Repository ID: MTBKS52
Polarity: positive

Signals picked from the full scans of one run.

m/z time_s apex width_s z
285.177 332 2.1e1 6 -
788.146 332 1.4e1 4 -
711.201 333 2.7e1 4 -
772.211 333 1.9e1 4 -
182.976 333 1.9e1 4 -
716.192 334 1.6e1 3 -
835.268 334 5.9e1 4 1
715.205 334 3.5e1 3 -
741.214 334 1.4e1 3 -
317.255 335 4.4e1 3 -
595.303 335 2.1e1 2 -
159.966 335 1.8e1 7 -
141.963 336 3.9e1 15 -
158.006 337 2.5e1 11 -
468.233 338 1.6e1 3 -
209.088 340 2.1e1 5 -
769.209 341 3.0e1 5 -
804.258 341 2.6e1 3 -
659.176 342 6.5e1 3 -
405.129 342 3.6e1 5 -
860.187 342 1.8e1 4 -
741.209 342 2.9e1 4 -
515.253 343 3.0e1 4 -
768.314 343 2.4e1 4 -
494.146 343 2.0e1 3 -
154.993 344 2.3e1 6 -
156.971 344 1.5e1 7 -
112.017 345 2.7e1 23 -
158.005 346 2.7e1 9 -
330.080 347 4.3e1 4 -
847.236 347 2.5e1 4 -
271.198 348 4.8e1 3 -
666.226 349 3.4e1 3 -
289.203 349 1.8e1 3 -
1572.109 350 3.8e1 3 -
219.108 350 5.2e1 3 -
468.236 350 3.7e1 2 -
111.984 350 2.9e1 9 -
169.985 350 1.7e1 4 -
141.965 351 4.5e1 24 -
1544.617 351 2.5e1 4 -
775.227 354 3.8e1 3 -
139.043 354 5.3e1 4 -
233.990 354 2.8e1 5 -
139.040 355 5.3e1 5 -
121.031 355 2.5e1 4 -
112.964 355 1.5e1 3 -
115.968 355 2.1e1 19 -
358.146 356 6.6e1 3 -
689.217 356 4.5e1 4 1
159.968 356 1.5e1 10 -
341.147 357 4.7e1 4 -
659.211 358 2.5e1 3 -
171.996 358 1.8e1 9 -
801.243 358 1.4e1 4 -
745.210 359 3.9e1 6 -
111.987 364 2.5e1 24 -
497.147 364 2.0e1 3 -
158.010 365 2.4e1 12 -
331.086 365 5.5e1 7 -
1001.312 365 1.8e1 4 -
159.974 365 1.6e1 6 -
761.201 366 4.3e1 3 -
1123.050 366 1.8e1 5 -
493.147 366 1.7e1 3 -
186.964 367 4.8e1 12 -
527.155 367 3.8e1 4 -
672.206 367 2.8e1 3 -
154.997 367 1.5e1 5 -
629.141 368 5.0e1 4 1
156.975 368 1.4e1 4 -
211.138 369 2.7e1 6 -
570.340 369 1.8e1 4 -
141.963 369 4.7e1 14 -
865.271 369 1.8e1 4 -
112.019 370 2.6e1 19 -
110.021 372 2.3e1 30 -
821.216 372 1.9e1 4 1
169.979 372 1.8e1 7 -
824.345 373 1.8e1 4 -
115.080 375 1.8e1 4 -
527.165 377 2.8e1 3 -
112.963 377 1.5e1 7 -
186.961 378 4.8e1 9 -
179.148 379 6.3e1 2 -
431.141 379 4.1e1 4 -
463.311 380 2.8e1 2 -
215.170 380 1.6e1 3 -
714.298 380 5.1e1 3 -
613.169 380 3.9e1 3 -
161.139 380 2.8e1 4 -
301.263 381 5.9e1 4 -
171.997 381 1.6e1 10 -
442.275 383 2.1e1 3 -
139.991 384 1.6e1 12 -
600.342 384 3.0e1 4 1
281.231 385 6.7e1 3 1
548.300 385 3.5e1 2 -
158.008 385 2.4e1 22 -
299.243 385 2.4e1 2 -
677.264 385 1.8e1 3 -
575.205 385 1.9e1 4 -
159.121 386 1.6e1 3 -
145.930 386 1.6e1 3 -
182.977 387 2.6e1 8 -
115.968 387 2.1e1 6 -
186.965 388 4.4e1 5 -
159.966 388 1.6e1 9 -
730.217 388 2.6e1 3 -
169.985 389 1.9e1 6 -
171.997 389 1.9e1 5 -
145.936 389 1.5e1 6 -
154.992 390 1.8e1 6 -
241.891 390 1.5e1 4 -
141.963 392 4.5e1 25 -
111.986 392 3.0e1 10 -
149.963 393 1.5e1 5 -
169.980 394 2.2e1 8 -
171.997 395 1.8e1 3 -
112.969 396 1.5e1 4 -
145.936 397 1.6e1 13 -
729.375 397 3.3e1 4 1
566.218 397 1.5e1 3 -
114.972 397 1.5e1 9 -
567.321 398 5.4e1 4 -
764.414 398 4.4e1 3 -
301.261 398 4.1e1 3 -
271.213 398 3.8e1 3 -
513.306 398 2.4e1 3 -
800.307 398 5.1e1 5 -
111.985 398 2.2e1 4 -
115.970 399 1.9e1 8 -
110.020 400 3.2e1 14 -
158.007 401 2.8e1 4 -
481.314 401 1.7e1 6 -
241.887 403 1.4e1 4 -
317.251 403 2.2e1 5 -
115.969 403 2.1e1 5 -
171.999 404 2.1e1 12 -
139.991 404 1.9e1 15 -
159.969 405 1.6e1 8 -
186.960 407 6.1e1 9 -
111.982 407 2.3e1 9 -
159.973 409 2.3e1 4 -
791.218 410 2.5e1 3 -
156.971 410 1.6e1 4 -
158.006 414 2.8e1 11 -
115.968 414 2.6e1 9 -
169.979 414 1.9e1 11 -
172.000 414 1.7e1 4 -
156.977 415 1.7e1 6 -
100.511 415 1.4e1 11 -
159.968 415 1.4e1 11 -
111.987 416 2.4e1 14 -
130.012 417 1.4e1 3 -
154.995 418 2.5e1 12 -
285.171 418 3.3e1 3 -
112.963 418 1.6e1 14 -
169.983 419 2.3e1 6 -
616.290 420 2.7e1 3 -
809.239 420 1.5e1 6 -
139.990 421 1.7e1 10 -
491.147 421 1.6e1 4 -
171.995 421 1.4e1 4 -
112.020 422 2.7e1 5 -
111.984 422 2.4e1 7 -
479.131 423 1.7e1 6 -
839.256 424 2.0e1 2 -
430.008 425 4.9e1 4 -
158.007 425 2.0e1 6 -
234.036 425 1.6e1 4 -
128.956 427 5.5e1 8 -
169.978 427 1.8e1 8 -
158.011 428 2.4e1 8 -
139.994 428 1.7e1 4 -
301.077 428 3.7e1 4 -
475.351 429 2.0e1 4 -
307.093 429 6.0e1 5 -
680.457 429 3.7e1 3 -
692.356 429 3.7e1 4 -
709.393 430 6.3e1 3 -
196.147 430 5.5e1 4 -
133.105 430 4.7e1 4 -
267.073 430 4.5e1 3 -
706.382 430 4.4e1 3 -
135.121 430 4.2e1 3 -
167.149 430 3.8e1 3 -
374.294 430 3.6e1 4 -
353.235 430 3.4e1 3 -
693.372 430 2.7e1 4 -
382.152 430 2.4e1 4 -
125.097 430 1.8e1 2 -
425.169 430 1.6e1 3 -
239.183 430 3.3e1 3 -
214.161 430 1.6e1 3 -
382.161 431 2.1e1 5 -
107.085 431 1.5e1 4 -
297.225 432 3.1e1 5 -
154.995 432 2.1e1 2 -
139.989 433 2.4e1 5 -
661.293 434 3.9e1 2 -
156.974 434 1.6e1 7 -
158.003 435 2.4e1 6 -
128.957 437 5.9e1 5 -
135.082 438 1.4e1 3 -
100.509 438 1.7e1 14 -
111.984 439 2.4e1 3 -
172.000 440 2.0e1 8 -
115.967 441 2.4e1 13 -
143.966 441 1.6e1 8 -
184.994 441 1.6e1 7 -
241.891 442 1.6e1 4 -
186.962 443 5.8e1 19 -
226.186 443 3.7e1 4 -
139.987 444 1.9e1 7 -
111.983 444 3.0e1 4 -
182.977 444 2.2e1 5 -
396.229 444 1.7e1 3 -
169.986 445 2.3e1 3 -
111.985 447 2.3e1 7 -
154.996 449 2.4e1 6 -
821.204 449 1.8e1 4 -
159.971 450 1.6e1 4 -
211.137 452 3.2e1 3 -
238.069 452 3.4e1 3 -
158.005 452 2.2e1 5 -
100.512 452 1.7e1 8 -
169.985 454 1.9e1 11 -
723.416 455 3.5e1 3 -
697.411 455 1.7e1 4 -
1044.646 456 6.5e1 2 -
426.177 456 6.4e1 3 -
135.121 456 5.5e1 4 -
171.106 456 5.3e1 4 -
596.306 456 5.0e1 3 -
167.145 456 4.3e1 4 -
150.141 456 4.3e1 3 -
179.148 456 4.1e1 3 -
297.246 456 3.7e1 3 -
161.138 456 2.7e1 3 -
1046.660 456 2.6e1 2 -
125.100 456 1.9e1 4 -
313.247 456 6.3e1 3 -
151.116 456 4.5e1 3 -
696.397 456 3.2e1 3 -
727.409 456 1.9e1 4 -
253.078 456 1.9e1 4 -
676.453 456 1.8e1 2 -
407.176 456 1.8e1 3 -
111.083 456 1.5e1 4 -
882.486 457 5.4e1 3 -
267.076 457 5.2e1 4 -
883.492 457 5.2e1 4 -
283.245 457 3.5e1 3 -
593.252 457 2.3e1 3 -
107.087 457 1.9e1 2 -
121.102 457 1.5e1 3 -
612.305 458 2.9e1 3 -
147.118 458 2.0e1 4 -
111.522 458 1.7e1 4 -
115.967 458 1.5e1 2 -
186.962 459 3.9e1 9 -
111.988 459 2.5e1 4 -
480.242 461 5.5e1 3 -
598.328 461 5.0e1 4 -
599.321 461 4.8e1 3 -
277.091 461 2.6e1 3 -
601.314 461 2.0e1 4 -
167.150 461 1.8e1 6 -
119.087 462 6.4e1 4 -
135.122 462 6.3e1 4 1
137.137 462 5.9e1 4 -
452.226 462 5.8e1 2 -
310.098 462 4.7e1 4 -
270.096 462 3.9e1 4 -
237.154 462 3.3e1 4 -
105.073 462 3.3e1 4 -
536.152 462 2.8e1 4 -
754.317 462 1.9e1 3 -
107.091 462 1.7e1 3 -
109.104 462 1.7e1 5 -
268.087 462 4.2e1 4 -
227.131 462 3.7e1 4 -
121.104 462 3.4e1 4 -
481.251 462 3.0e1 3 -
141.098 462 1.7e1 3 -
158.006 466 2.0e1 6 -
115.970 468 1.6e1 2 -
154.996 468 1.9e1 2 -
141.963 470 4.3e1 15 -
257.102 471 2.1e1 5 -
853.232 471 1.5e1 3 -
257.107 471 2.2e1 4 -
241.886 472 2.1e1 5 -
139.990 472 1.7e1 7 -
154.993 472 2.2e1 4 -
303.900 472 1.4e1 6 -
186.961 474 5.6e1 23 -
524.273 474 2.4e1 4 -
171.997 475 2.4e1 6 -
679.276 475 5.7e1 4 -
617.228 475 2.4e1 4 -
620.235 475 1.5e1 4 -
505.282 476 6.3e1 3 1
682.279 476 5.1e1 4 -
681.286 476 2.2e1 4 -
684.274 476 3.2e1 4 1
576.204 476 2.4e1 4 -
111.983 476 2.0e1 6 -
728.249 476 1.5e1 4 -
1222.573 477 2.8e1 4 1
566.314 477 2.7e1 4 -
623.292 477 1.8e1 5 -
231.058 477 1.6e1 4 -
565.302 478 3.8e1 5 -
511.271 478 3.0e1 3 -
636.232 479 6.4e1 5 -
486.299 479 1.8e1 4 -
111.987 479 2.1e1 9 -
128.955 480 6.6e1 75 -
154.995 480 2.2e1 3 -
139.987 482 2.7e1 4 -
169.988 482 2.2e1 4 -
141.965 484 4.8e1 17 -
679.265 484 3.5e1 3 -
283.247 484 2.3e1 4 -
302.263 484 1.8e1 5 -
159.971 484 1.8e1 14 -
301.259 485 4.8e1 3 -
557.167 485 4.1e1 2 -
169.982 485 2.7e1 6 -
111.983 487 2.3e1 5 -
149.028 489 2.2e1 4 -
158.007 490 2.6e1 5 -
111.523 490 1.5e1 3 -
111.985 492 2.8e1 5 -
182.978 492 2.2e1 4 -
112.964 492 1.4e1 5 -
156.981 494 1.5e1 5 -
467.289 496 1.4e1 11 -
275.202 496 1.5e1 6 -
169.985 497 1.9e1 8 -
159.969 497 1.5e1 7 -
111.989 498 2.4e1 7 -
228.201 500 5.6e1 10 -
158.009 500 2.9e1 10 -
130.013 500 1.5e1 9 -
184.996 500 1.5e1 5 -
143.965 501 1.8e1 9 -
115.969 501 2.2e1 21 -
141.964 502 4.5e1 9 -
111.520 502 1.5e1 6 -
186.962 502 5.8e1 12 -
111.987 503 3.0e1 42 -
154.992 504 2.4e1 10 -
366.157 505 2.7e1 6 -
241.892 505 1.9e1 7 -
155.113 505 1.4e1 4 -
100.510 505 2.4e1 11 -
159.971 505 1.6e1 8 -
139.992 508 2.1e1 8 -
158.006 511 2.7e1 10 -
265.110 512 2.6e1 4 -
110.020 512 3.2e1 31 -
156.968 513 1.5e1 3 -
467.292 514 2.1e1 4 -
223.995 514 1.4e1 7 -
115.970 515 2.0e1 8 -
418.228 516 1.8e1 4 -
449.277 516 1.6e1 4 -
503.251 516 1.4e1 5 -
111.521 517 1.7e1 16 -
171.994 518 1.5e1 4 -
139.987 518 2.2e1 6 -
467.274 518 2.0e1 4 -
432.246 518 1.6e1 3 -
169.980 518 1.5e1 6 -
186.963 519 6.5e1 12 -
128.953 520 5.3e1 3 -
141.964 520 5.5e1 12 -
265.115 520 2.6e1 4 -
241.886 520 1.9e1 4 -
265.108 521 2.8e1 3 -
467.280 521 2.0e1 5 -
139.992 522 2.1e1 10 -
169.985 522 2.2e1 10 -
186.961 523 4.7e1 5 1
112.967 524 1.4e1 4 -
184.991 525 1.9e1 15 -
115.966 525 1.8e1 6 -
139.990 526 1.9e1 5 -
288.292 528 1.9e1 4 -
141.967 528 4.9e1 8 -
141.963 529 4.4e1 8 -
130.012 531 1.4e1 7 -
112.018 531 5.8e1 77 -
449.270 532 1.5e1 3 -
112.965 532 1.7e1 6 -
186.962 533 5.1e1 25 -
334.243 534 2.8e1 4 -
